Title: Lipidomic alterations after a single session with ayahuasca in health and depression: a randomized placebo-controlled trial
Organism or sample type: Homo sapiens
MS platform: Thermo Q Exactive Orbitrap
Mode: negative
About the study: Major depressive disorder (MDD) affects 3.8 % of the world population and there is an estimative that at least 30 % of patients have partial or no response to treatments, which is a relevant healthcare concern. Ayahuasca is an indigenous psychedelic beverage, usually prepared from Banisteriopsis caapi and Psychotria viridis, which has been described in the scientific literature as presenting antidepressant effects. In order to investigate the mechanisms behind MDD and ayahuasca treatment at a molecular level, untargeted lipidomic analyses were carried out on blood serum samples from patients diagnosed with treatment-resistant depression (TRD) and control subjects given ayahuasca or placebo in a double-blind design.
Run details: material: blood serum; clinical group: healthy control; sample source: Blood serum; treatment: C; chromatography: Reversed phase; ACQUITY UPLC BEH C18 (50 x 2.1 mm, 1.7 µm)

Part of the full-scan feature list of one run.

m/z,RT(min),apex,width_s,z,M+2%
419.265,12.85,1.7e5,4,-,-
383.317,12.85,1.7e5,5,-,-
149.061,12.85,1.6e5,12,-,-
334.971,12.85,1.5e5,3,-,-
496.240,12.85,1.5e5,7,-,-
172.106,12.85,1.4e5,9,-,-
341.137,12.87,3.5e5,51,-,-
203.030,12.87,2.4e5,29,-,-
325.106,12.87,2.3e5,29,-,-
438.198,12.87,2.1e5,12,-,-
328.169,12.87,1.6e5,6,-,-
385.260,12.87,1.3e5,9,-,-
311.178,12.87,1.3e5,7,-,-
392.156,12.88,2.1e5,46,-,-
552.266,12.88,1.8e5,7,-,-
687.572,12.89,2.3e5,6,-,-
461.276,12.89,1.7e5,5,-,-
201.150,12.89,1.6e5,9,-,-
432.951,12.90,2.2e5,14,-,-
293.116,12.90,1.8e5,8,-,-
389.291,12.92,1.9e5,11,-,-
399.239,12.92,1.5e5,4,-,-
309.093,12.92,1.4e5,9,-,-
108.997,12.93,2.9e5,82,-,-
395.148,12.93,1.8e5,22,-,-
425.195,12.93,1.6e5,10,-,-
260.946,12.94,2.7e5,20,-,-
453.226,12.94,2.0e5,17,-,-
175.001,12.94,1.7e5,16,-,-
206.975,12.95,3.1e5,16,-,-
397.162,12.95,2.7e5,56,-,-
211.098,12.95,2.0e5,15,-,-
367.116,12.95,1.8e5,12,-,-
220.981,12.95,1.7e5,7,-,-
286.969,12.95,1.7e5,17,-,-
216.994,12.95,1.7e5,5,-,-
315.254,12.95,1.7e5,6,-,-
475.255,12.96,2.4e5,14,-,-
381.169,12.97,3.0e5,29,-,-
230.915,12.97,2.5e5,11,-,-
